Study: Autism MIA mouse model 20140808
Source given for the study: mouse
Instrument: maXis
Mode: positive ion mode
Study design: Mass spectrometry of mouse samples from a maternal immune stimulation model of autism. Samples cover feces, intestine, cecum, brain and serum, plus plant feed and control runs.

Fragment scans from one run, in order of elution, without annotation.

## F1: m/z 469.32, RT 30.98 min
469.32=100; 259.11=57; 215.08=55; 261.13=29; 250.57=26; 372.50=25; 413.49=25; 329.21=22; 449.28=22; 467.27=22; 348.88=20; 403.44=20; 423.21=20; 457.33=20; 371.25=20; 434.35=20; 444.82=20; 468.94=20; 157.08=19; 413.21=19; 121.49=19; 447.01=19; 142.08=19; 219.18=19; 277.09=19; 398.11=19; 260.92=18; 244.10=18; 253.07=18; 454.59=18; 245.08=17; 260.12=17; 342.39=17; 345.90=17; 72.29=17; 167.05=17

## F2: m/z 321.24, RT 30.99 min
319.22=100; 321.24=97; 321.13=51; 287.16=43; 237.16=41; 288.95=40; 172.08=38; 220.49=36; 296.41=34; 284.70=34; 251.13=33; 270.83=33; 278.14=33; 283.03=33; 140.99=32; 179.11=32; 236.09=32; 250.74=32; 319.17=32; 241.40=31; 276.93=31; 299.89=30; 130.96=30; 254.94=28; 301.90=28; 265.25=28; 319.11=26; 321.28=26; 272.92=26; 278.06=26; 287.20=25; 74.50=24; 278.69=24; 159.10=23; 177.61=23; 321.33=23

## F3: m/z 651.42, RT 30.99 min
651.42=100; 651.54=34; 525.32=33; 567.24=29; 594.75=28; 583.26=27; 600.36=26; 146.09=25; 309.16=25; 651.61=24; 476.71=24; 525.24=24; 536.80=24; 559.50=23; 276.15=22; 598.41=22; 133.08=21; 147.12=21; 177.11=21; 227.20=21; 590.39=21; 614.71=21; 610.11=19; 226.18=18; 469.13=18; 613.13=17; 558.76=17; 495.33=17; 319.14=16; 649.40=15; 555.09=15; 614.11=15; 303.22=14; 561.00=14; 611.18=14; 422.24=14

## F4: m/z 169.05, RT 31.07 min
134.94=100; 112.58=68; 136.55=65; 152.95=65; 127.01=60; 146.10=58; 154.49=57; 135.54=56; 148.01=56; 152.99=55; 126.97=53; 147.98=53; 130.01=52; 132.02=52; 165.98=52; 169.12=52; 167.04=51; 124.98=49; 129.98=48; 139.47=48; 156.58=48; 160.98=48; 125.99=44; 167.14=43; 133.01=41; 142.98=41; 56.71=40; 151.95=37; 137.03=33; 145.70=25; 153.57=24

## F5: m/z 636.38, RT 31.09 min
636.36=100; 590.25=44; 521.16=42; 283.28=41; 498.04=40; 504.83=40; 578.51=39; 226.95=36; 309.18=36; 505.79=36; 567.09=35; 634.85=35; 633.20=34; 459.01=34; 634.43=34; 241.00=33; 275.69=32; 606.04=32; 634.36=31; 489.96=31; 379.27=30; 438.18=30; 451.93=30; 591.74=30; 93.37=29; 482.92=29; 311.30=28; 570.17=28; 351.91=27; 437.19=27; 304.89=27; 555.73=27; 287.15=26; 337.15=26; 579.76=26; 589.16=26

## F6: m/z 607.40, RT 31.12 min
607.40=100; 177.12=80; 253.21=43; 509.92=39; 150.97=37; 386.23=37; 119.08=36; 594.67=36; 285.33=35; 432.21=35; 583.27=35; 344.67=34; 97.99=34; 320.92=33; 546.11=33; 592.65=32; 389.92=30; 393.74=30; 581.30=30; 520.29=29; 562.81=29; 519.77=28; 572.79=28; 259.84=27; 572.06=27; 291.26=26; 376.13=26; 531.86=25; 607.48=24; 341.76=24; 562.45=24; 423.32=23; 605.39=23; 438.21=22; 551.95=22; 352.30=22

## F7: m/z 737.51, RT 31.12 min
737.50=100; 227.21=52; 437.18=51; 321.23=50; 577.97=50; 190.12=49; 733.41=49; 597.49=47; 487.80=46; 253.15=45; 639.78=44; 578.78=43; 210.12=42; 368.18=42; 716.70=42; 658.70=42; 681.39=42; 705.42=42; 321.69=40; 415.21=40; 293.20=39; 642.88=37; 532.33=36; 659.47=36; 735.47=36; 321.74=35; 706.43=33; 315.16=31; 673.90=31; 219.02=30; 649.70=30; 693.31=30; 318.82=29; 438.22=29; 617.30=29; 637.81=29

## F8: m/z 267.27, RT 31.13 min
169.05=100; 227.08=33; 169.55=29; 212.14=19; 227.58=18; 236.09=15; 205.77=14; 135.08=14; 208.76=12; 245.59=11; 212.65=11; 256.42=11; 210.95=10; 236.07=10; 108.09=10; 178.05=10; 253.07=10; 133.07=10; 181.00=10; 245.10=10; 119.09=9; 221.15=9; 238.12=9; 194.13=9; 228.62=9; 238.59=9; 249.25=9; 186.22=8; 45.44=8; 160.04=8; 178.55=8; 115.03=8; 137.14=8; 82.99=8; 246.09=8; 95.08=8

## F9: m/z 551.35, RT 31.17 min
551.35=100; 526.50=66; 124.08=43; 401.08=42; 549.34=39; 551.66=39; 133.09=37; 281.56=34; 273.05=33; 551.30=33; 221.48=33; 256.41=32; 545.11=31; 199.09=30; 367.66=30; 504.82=30; 519.00=30; 480.83=29; 536.97=29; 531.29=28; 155.06=27; 527.00=27; 528.99=27; 380.10=25; 323.14=24; 328.99=23; 440.79=23; 529.99=23; 357.23=21; 512.82=21; 203.10=21; 436.86=20; 508.49=20; 209.05=19; 551.21=19; 232.93=19

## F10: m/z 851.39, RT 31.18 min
437.19=100; 438.20=47; 747.17=43; 808.01=34; 803.08=32; 238.80=30; 737.60=30; 290.78=29; 394.83=28; 436.81=28; 739.28=28; 788.66=28; 687.60=27; 497.88=26; 583.11=26; 642.30=26; 688.11=26; 652.82=25; 768.63=23; 791.11=23; 810.04=23; 849.49=23; 289.21=23; 693.96=21; 789.72=21; 320.36=20; 808.12=20; 851.50=20; 851.56=20; 765.16=19; 446.88=17; 513.26=17; 738.91=17; 786.67=17; 766.16=16; 796.10=15

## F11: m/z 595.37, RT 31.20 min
595.37=100; 505.79=40; 177.07=29; 426.85=28; 177.11=27; 592.34=27; 275.23=26; 299.06=25; 501.98=25; 347.05=25; 544.30=23; 341.02=23; 309.18=22; 568.37=22; 555.81=21; 330.20=21; 592.42=20; 452.86=20; 502.63=20; 595.67=20; 592.86=19; 231.12=19; 232.09=19; 531.26=19; 592.39=19; 469.17=18; 576.54=17; 389.21=16; 406.87=16; 595.49=16; 300.10=15; 286.14=14; 569.05=14; 456.34=13; 507.27=13; 484.19=13

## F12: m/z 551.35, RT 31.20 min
551.33=100; 526.49=39; 399.67=34; 530.01=30; 548.85=30; 549.35=29; 456.85=28; 261.15=28; 526.98=27; 539.30=27; 507.50=26; 519.29=26; 536.78=26; 551.57=26; 291.82=26; 551.27=26; 498.51=25; 472.20=24; 63.05=24; 551.65=23; 548.34=23; 549.72=23; 169.09=22; 183.96=22; 184.06=22; 252.19=22; 533.25=22; 285.00=21; 369.83=21; 114.97=20; 210.25=20; 497.96=20; 502.24=20; 527.19=20; 528.00=20; 153.06=20

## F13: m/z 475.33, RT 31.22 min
475.33=100; 473.35=59; 223.12=54; 242.91=46; 433.24=46; 66.42=43; 361.25=41; 448.83=41; 277.09=40; 318.58=39; 121.02=38; 132.99=38; 218.28=38; 219.18=38; 125.01=37; 122.99=36; 364.86=36; 153.00=35; 400.14=33; 415.23=32; 421.33=32; 369.49=32; 148.13=31; 217.19=31; 292.76=31; 475.39=31; 358.82=30; 295.12=29; 417.83=29; 327.69=27; 214.92=26; 218.92=26; 358.92=25; 458.30=25; 437.14=23; 461.70=22

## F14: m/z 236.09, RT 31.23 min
169.05=100; 135.08=56; 108.17=42; 231.94=39; 167.07=35; 236.21=33; 156.56=33; 98.97=32; 152.96=31; 225.03=31; 156.04=30; 210.95=30; 211.60=30; 206.02=29; 219.12=29; 185.01=27; 195.11=27; 202.59=27; 232.04=27; 201.66=27; 202.09=27; 47.42=26; 181.07=26; 133.05=25; 214.96=25; 149.05=25; 169.47=25; 211.04=24; 59.75=23; 172.96=23; 236.13=23; 160.05=23; 163.14=23; 203.14=23; 124.99=22; 160.87=22

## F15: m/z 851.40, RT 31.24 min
437.19=100; 808.00=32; 438.19=29; 76.85=18; 771.64=16; 808.99=16; 283.36=16; 675.28=16; 169.05=15; 221.97=14; 798.76=14; 440.68=13; 65.72=13; 851.07=13; 438.13=12; 597.93=12; 775.34=12; 396.68=12; 673.10=12; 440.18=11; 133.65=11; 636.31=11; 806.56=11; 437.46=10; 435.19=10; 147.07=9; 773.69=9; 254.06=9; 385.81=8; 726.65=8; 439.20=8; 441.48=8; 851.51=8; 439.25=8; 730.40=8; 513.27=7

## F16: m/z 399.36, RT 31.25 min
296.30=100; 230.96=41; 226.04=40; 368.85=38; 267.16=36; 141.03=35; 300.10=35; 372.84=34; 348.88=34; 399.20=33; 122.98=32; 379.29=32; 251.48=31; 330.99=31; 228.10=30; 243.92=30; 351.05=30; 183.00=29; 262.17=29; 340.87=29; 152.06=28; 225.69=27; 127.84=27; 311.30=27; 395.15=27; 224.02=26; 239.06=26; 271.98=26; 395.87=25; 397.35=25; 332.85=25; 354.88=24; 301.85=23; 372.35=23; 201.00=21; 297.29=21

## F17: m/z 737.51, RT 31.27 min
737.50=100; 736.00=31; 317.85=24; 710.37=22; 702.42=20; 438.22=20; 255.27=18; 264.16=18; 486.81=18; 305.15=18; 735.36=18; 448.87=17; 660.73=17; 640.70=16; 421.35=16; 594.74=16; 323.14=15; 674.90=15; 228.88=15; 437.19=15; 683.07=15; 737.41=15; 248.91=15; 319.22=15; 321.24=15; 705.92=14; 324.14=13; 734.47=13; 309.22=13; 662.69=12; 690.72=12; 355.88=11; 737.15=11; 613.34=11; 689.05=11; 562.77=10

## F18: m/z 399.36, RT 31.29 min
296.29=100; 265.15=37; 151.99=35; 366.19=35; 311.41=34; 310.19=33; 397.25=33; 155.00=32; 399.16=30; 292.90=30; 333.03=30; 337.07=30; 397.83=30; 288.13=29; 207.06=29; 366.89=29; 359.27=27; 239.26=27; 136.08=26; 222.23=26; 264.12=26; 397.20=25; 333.19=24; 387.23=24; 312.90=24; 352.05=24; 397.76=24; 399.26=24; 145.88=23; 274.30=23; 399.35=23; 297.30=22; 399.22=22; 300.89=21; 254.11=21; 293.34=20

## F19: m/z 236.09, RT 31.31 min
169.05=100; 135.08=52; 169.55=35; 236.09=34; 160.05=33; 229.02=25; 178.06=24; 211.98=23; 161.07=23; 114.03=21; 203.01=21; 227.07=21; 134.03=21; 209.56=20; 215.66=20; 126.05=20; 164.76=20; 221.66=20; 223.45=20; 148.53=20; 168.57=20; 119.01=19; 146.92=19; 212.65=19; 213.60=18; 227.18=18; 197.45=18; 156.04=17; 194.09=17; 205.07=17; 212.95=17; 172.07=16; 185.01=16; 191.09=16; 221.05=16; 223.72=16

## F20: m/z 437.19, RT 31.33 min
437.19=100; 233.08=16; 300.11=8; 233.58=8; 300.61=7; 166.04=7; 135.08=3; 234.07=3; 166.54=2; 367.15=2; 175.05=2; 138.02=2; 167.04=2; 242.08=2; 185.01=2; 111.02=2; 234.58=2; 301.12=2; 144.02=2; 367.65=2; 167.55=1; 153.04=1; 210.11=1; 245.03=1; 144.52=1; 301.61=1; 106.68=1; 103.05=1; 262.12=1; 307.20=1; 128.99=1; 130.03=1; 157.02=1; 220.20=1; 211.57=1; 264.12=1

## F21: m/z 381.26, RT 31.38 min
381.26=100; 245.48=36; 50.49=34; 352.04=32; 245.60=32; 317.16=32; 352.74=31; 244.65=31; 169.06=30; 227.58=29; 143.96=28; 183.02=28; 326.08=28; 169.44=27; 332.01=27; 226.94=27; 360.26=27; 363.23=27; 264.98=25; 221.03=25; 300.25=24; 278.57=24; 331.23=24; 226.65=23; 340.86=23; 354.18=23; 311.18=22; 321.24=21; 381.20=21; 149.10=20; 316.12=20; 305.21=19; 313.66=19; 284.96=19; 313.22=19; 331.20=18

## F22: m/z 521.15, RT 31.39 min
519.35=100; 507.50=62; 521.26=45; 192.97=37; 484.20=34; 200.34=33; 454.93=31; 508.00=31; 498.53=31; 521.36=30; 498.49=30; 499.00=29; 384.98=27; 408.66=27; 418.19=27; 446.83=27; 300.12=26; 298.54=26; 312.18=25; 518.92=25; 367.16=25; 131.28=24; 322.10=23; 324.87=23; 363.03=23; 510.34=23; 144.07=22; 353.56=22; 518.30=22; 45.42=22; 224.97=22; 342.53=22; 385.01=22; 453.16=22; 495.25=22; 398.97=21

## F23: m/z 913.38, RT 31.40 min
499.17=100; 471.16=40; 437.20=39; 501.18=25; 366.09=23; 505.18=21; 500.16=18; 365.09=17; 913.39=16; 816.65=16; 406.11=14; 910.59=13; 472.17=13; 861.06=13; 231.01=12; 431.21=12; 563.29=12; 766.70=12; 227.95=12; 302.38=12; 867.40=12; 289.07=11; 711.37=11; 328.77=11; 453.15=11; 489.20=11; 743.55=11; 845.27=11; 909.58=11; 503.15=11; 868.34=11; 307.09=10; 807.98=10; 308.08=10; 416.01=10; 622.36=9

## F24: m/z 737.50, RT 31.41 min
737.50=100; 437.19=49; 438.20=30; 319.22=20; 133.09=18; 190.57=17; 321.24=17; 568.02=17; 322.24=16; 684.87=16; 117.09=16; 323.27=16; 349.08=15; 256.11=14; 649.52=14; 150.10=14; 439.20=14; 537.14=14; 737.41=13; 672.70=13; 227.20=12; 382.07=12; 437.43=12; 145.65=12; 216.88=12; 323.15=12; 681.22=12; 232.44=11; 280.64=11; 602.74=11; 735.87=11; 438.24=11; 516.98=11; 560.77=11; 690.30=11; 435.19=10

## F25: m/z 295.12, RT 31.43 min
160.05=100; 236.09=71; 293.21=47; 208.01=45; 126.96=42; 284.19=42; 256.60=41; 265.13=41; 169.05=39; 221.11=38; 158.93=38; 189.57=38; 142.08=37; 172.07=36; 227.09=36; 178.06=35; 290.14=35; 261.10=32; 239.54=32; 293.25=32; 169.56=31; 171.08=31; 222.13=31; 243.58=30; 48.47=29; 245.09=29; 283.48=29; 253.18=29; 261.23=29; 110.98=28; 142.98=28; 185.01=28; 214.91=27; 135.08=27; 140.91=26; 239.24=26

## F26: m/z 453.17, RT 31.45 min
453.17=100; 404.00=44; 261.37=43; 317.19=42; 385.74=41; 166.04=39; 260.41=39; 301.67=37; 451.21=37; 328.65=36; 389.86=36; 175.00=36; 215.94=36; 231.95=36; 432.23=35; 85.32=33; 328.24=32; 383.46=32; 239.19=32; 451.28=32; 233.06=31; 103.05=31; 244.07=31; 341.26=31; 300.10=30; 307.22=30; 349.96=30; 299.86=29; 182.72=28; 392.71=28; 54.66=27; 119.09=26; 193.04=26; 233.63=26; 313.14=26; 314.85=26

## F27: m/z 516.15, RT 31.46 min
513.62=100; 368.15=96; 497.94=96; 265.88=91; 286.17=90; 475.28=88; 355.28=87; 166.03=85; 285.08=84; 207.00=82; 209.01=82; 328.92=81; 63.82=73; 309.05=73; 402.84=72; 471.15=72; 513.22=70; 246.01=69; 492.62=69; 251.07=67; 308.16=67; 370.67=67; 380.08=67; 433.99=67; 341.02=66; 344.40=66; 514.35=66; 211.06=64; 169.09=61; 227.21=61; 381.08=61; 382.09=61; 392.16=61; 329.65=60; 342.24=60; 492.69=60

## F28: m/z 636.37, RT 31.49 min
437.19=100; 434.19=62; 166.04=60; 233.97=54; 636.37=53; 367.16=51; 359.66=48; 387.74=46; 507.18=46; 225.09=44; 570.81=43; 211.04=41; 434.68=40; 135.08=39; 125.55=38; 128.47=38; 572.11=38; 300.11=37; 435.69=37; 186.12=36; 283.26=36; 438.17=36; 133.08=35; 633.05=35; 200.17=34; 304.18=34; 359.16=34; 633.34=33; 210.12=32; 220.04=32; 311.30=32; 397.73=32; 402.18=32; 501.15=32; 562.79=32; 590.19=32

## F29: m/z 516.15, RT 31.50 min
94.45=100; 217.60=100; 398.05=94; 312.10=89; 453.18=88; 385.23=83; 99.98=78; 257.37=72; 367.66=71; 498.50=71; 200.99=69; 224.02=69; 206.01=68; 209.27=68; 220.99=68; 223.07=68; 469.14=68; 474.03=68; 248.01=66; 447.09=66; 475.47=66; 253.01=63; 433.21=63; 487.16=63; 158.00=62; 169.06=62; 477.14=62; 486.23=62; 514.32=62; 395.20=60; 490.25=60; 367.87=58; 245.89=57; 336.32=57; 466.82=57; 487.13=57

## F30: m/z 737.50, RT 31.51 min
437.20=100; 737.51=54; 438.20=35; 529.34=32; 439.22=28; 437.15=27; 439.19=27; 509.03=27; 303.14=24; 227.21=23; 503.90=21; 623.43=21; 331.03=20; 396.24=20; 438.25=20; 669.71=20; 437.25=19; 538.23=18; 574.76=18; 622.76=18; 674.89=18; 689.08=18; 737.47=18; 629.87=18; 341.58=17; 554.67=17; 580.78=17; 734.57=17; 277.06=17; 499.14=17; 681.57=17; 453.16=16; 629.57=16; 735.14=16; 735.39=16; 572.74=15
